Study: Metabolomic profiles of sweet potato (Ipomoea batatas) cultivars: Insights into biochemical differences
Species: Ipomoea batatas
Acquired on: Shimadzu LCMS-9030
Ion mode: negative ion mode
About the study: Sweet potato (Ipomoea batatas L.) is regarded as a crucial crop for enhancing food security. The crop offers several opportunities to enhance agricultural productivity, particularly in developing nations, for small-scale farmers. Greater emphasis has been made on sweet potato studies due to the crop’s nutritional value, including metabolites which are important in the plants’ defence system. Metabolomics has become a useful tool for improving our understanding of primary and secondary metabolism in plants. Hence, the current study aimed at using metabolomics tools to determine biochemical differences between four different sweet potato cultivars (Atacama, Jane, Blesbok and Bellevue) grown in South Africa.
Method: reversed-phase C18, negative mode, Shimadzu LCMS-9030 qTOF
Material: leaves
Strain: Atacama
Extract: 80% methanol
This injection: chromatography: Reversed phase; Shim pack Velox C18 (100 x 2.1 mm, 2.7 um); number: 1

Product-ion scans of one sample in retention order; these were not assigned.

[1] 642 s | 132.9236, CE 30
115.920|1.000

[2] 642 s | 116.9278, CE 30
100.925|1.000

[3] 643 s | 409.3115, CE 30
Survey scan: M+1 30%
409.312|1.000
232.003|0.021

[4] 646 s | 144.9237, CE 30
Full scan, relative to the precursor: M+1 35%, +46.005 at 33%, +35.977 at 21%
100.934|1.000

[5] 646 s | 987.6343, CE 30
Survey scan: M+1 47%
397.133|1.000
379.125|0.814
277.215|0.731
941.630|0.368

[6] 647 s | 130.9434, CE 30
100.933|1.000

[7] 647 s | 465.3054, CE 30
465.304|1.000

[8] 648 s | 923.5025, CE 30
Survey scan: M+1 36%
923.508|1.000

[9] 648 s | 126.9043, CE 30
126.905|1.000

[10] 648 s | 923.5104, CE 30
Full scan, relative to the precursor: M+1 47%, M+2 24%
923.507|1.000
171.007|0.773
767.244|0.152

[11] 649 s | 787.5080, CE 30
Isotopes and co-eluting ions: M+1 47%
787.510|1.000

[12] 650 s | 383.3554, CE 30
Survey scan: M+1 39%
337.350|1.000

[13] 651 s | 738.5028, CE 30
279.230|1.000
738.501|0.725
280.236|0.573

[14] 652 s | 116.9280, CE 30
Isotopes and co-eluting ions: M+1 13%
100.925|1.000

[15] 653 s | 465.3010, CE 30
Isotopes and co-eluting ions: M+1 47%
465.306|1.000

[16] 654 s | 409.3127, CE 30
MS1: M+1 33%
409.312|1.000
335.240|0.086

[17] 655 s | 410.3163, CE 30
410.316|1.000

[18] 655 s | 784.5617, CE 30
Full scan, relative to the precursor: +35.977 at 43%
738.557|1.000

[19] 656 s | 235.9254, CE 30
102.948|1.000

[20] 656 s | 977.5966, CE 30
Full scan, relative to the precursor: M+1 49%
977.597|1.000

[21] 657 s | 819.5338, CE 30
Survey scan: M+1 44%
277.218|1.000

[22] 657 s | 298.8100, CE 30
126.905|1.000

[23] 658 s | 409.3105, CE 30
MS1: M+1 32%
409.312|1.000
335.240|0.073

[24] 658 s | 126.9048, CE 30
126.904|1.000

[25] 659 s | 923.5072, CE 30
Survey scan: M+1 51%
923.509|1.000
695.473|0.258
134.577|0.139

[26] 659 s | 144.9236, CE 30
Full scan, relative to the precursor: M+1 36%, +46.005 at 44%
100.933|1.000

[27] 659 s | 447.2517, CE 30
279.233|1.000

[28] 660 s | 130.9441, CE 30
100.933|1.000

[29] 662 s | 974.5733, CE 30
974.579|1.000

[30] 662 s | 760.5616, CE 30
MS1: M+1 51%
714.551|1.000

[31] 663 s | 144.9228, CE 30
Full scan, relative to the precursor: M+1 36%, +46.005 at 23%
100.934|1.000

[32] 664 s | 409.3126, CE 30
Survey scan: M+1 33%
409.312|1.000
139.767|0.080
335.237|0.063
152.994|0.057

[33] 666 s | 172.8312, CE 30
126.904|1.000

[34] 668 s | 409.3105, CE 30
409.314|1.000
399.238|0.111

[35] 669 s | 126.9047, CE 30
126.905|1.000

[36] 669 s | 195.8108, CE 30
160.842|1.000

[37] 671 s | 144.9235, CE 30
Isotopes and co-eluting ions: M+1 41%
100.933|1.000

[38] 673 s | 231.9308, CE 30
127.961|1.000

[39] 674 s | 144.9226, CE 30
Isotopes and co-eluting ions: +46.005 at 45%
100.932|1.000

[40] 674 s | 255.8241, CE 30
160.842|1.000
234.290|0.493

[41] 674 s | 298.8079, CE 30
126.905|1.000

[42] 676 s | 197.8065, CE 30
162.839|1.000

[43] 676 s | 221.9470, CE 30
101.940|1.000

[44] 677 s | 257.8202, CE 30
109.821|1.000

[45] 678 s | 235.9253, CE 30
102.947|1.000
101.941|0.995

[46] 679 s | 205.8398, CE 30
160.843|1.000
125.873|0.889

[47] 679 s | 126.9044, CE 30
126.906|1.000

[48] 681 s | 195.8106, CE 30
160.841|1.000
111.873|0.603

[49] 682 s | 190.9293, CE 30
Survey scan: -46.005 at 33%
102.947|1.000

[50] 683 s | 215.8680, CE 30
125.873|1.000

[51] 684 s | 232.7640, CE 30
134.865|1.000
171.592|0.261

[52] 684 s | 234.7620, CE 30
134.864|1.000

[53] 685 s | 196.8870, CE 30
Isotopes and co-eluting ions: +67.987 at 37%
152.895|1.000

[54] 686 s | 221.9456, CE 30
101.941|1.000

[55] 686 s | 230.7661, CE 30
132.868|1.000

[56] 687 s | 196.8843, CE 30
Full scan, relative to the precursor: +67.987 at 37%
152.895|1.000
166.819|0.256

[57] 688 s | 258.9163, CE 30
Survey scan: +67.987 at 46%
102.949|1.000

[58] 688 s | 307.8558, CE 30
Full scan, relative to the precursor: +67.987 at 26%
173.870|1.000
129.880|0.367

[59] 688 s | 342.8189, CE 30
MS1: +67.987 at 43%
152.894|1.000
233.214|0.099

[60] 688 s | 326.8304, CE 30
136.911|1.000

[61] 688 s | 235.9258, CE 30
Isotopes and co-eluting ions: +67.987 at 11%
101.940|1.000
102.948|0.475

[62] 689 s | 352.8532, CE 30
102.948|1.000
146.939|0.993
191.053|0.852

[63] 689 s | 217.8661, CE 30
127.870|1.000

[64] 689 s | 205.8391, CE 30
125.873|1.000

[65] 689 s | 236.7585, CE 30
134.866|1.000
136.864|0.693

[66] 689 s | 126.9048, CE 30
126.905|1.000

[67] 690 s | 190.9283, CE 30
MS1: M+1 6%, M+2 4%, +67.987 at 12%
102.949|1.000
100.933|0.514

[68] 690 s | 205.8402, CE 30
125.873|1.000

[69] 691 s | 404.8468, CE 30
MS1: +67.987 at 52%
146.939|1.000

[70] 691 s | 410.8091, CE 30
196.885|1.000

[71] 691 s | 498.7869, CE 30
146.939|1.000

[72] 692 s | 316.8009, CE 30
126.881|1.000
206.871|0.292

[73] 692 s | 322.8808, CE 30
102.950|1.000

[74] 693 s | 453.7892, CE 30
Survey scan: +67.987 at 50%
217.859|1.000
173.870|0.385
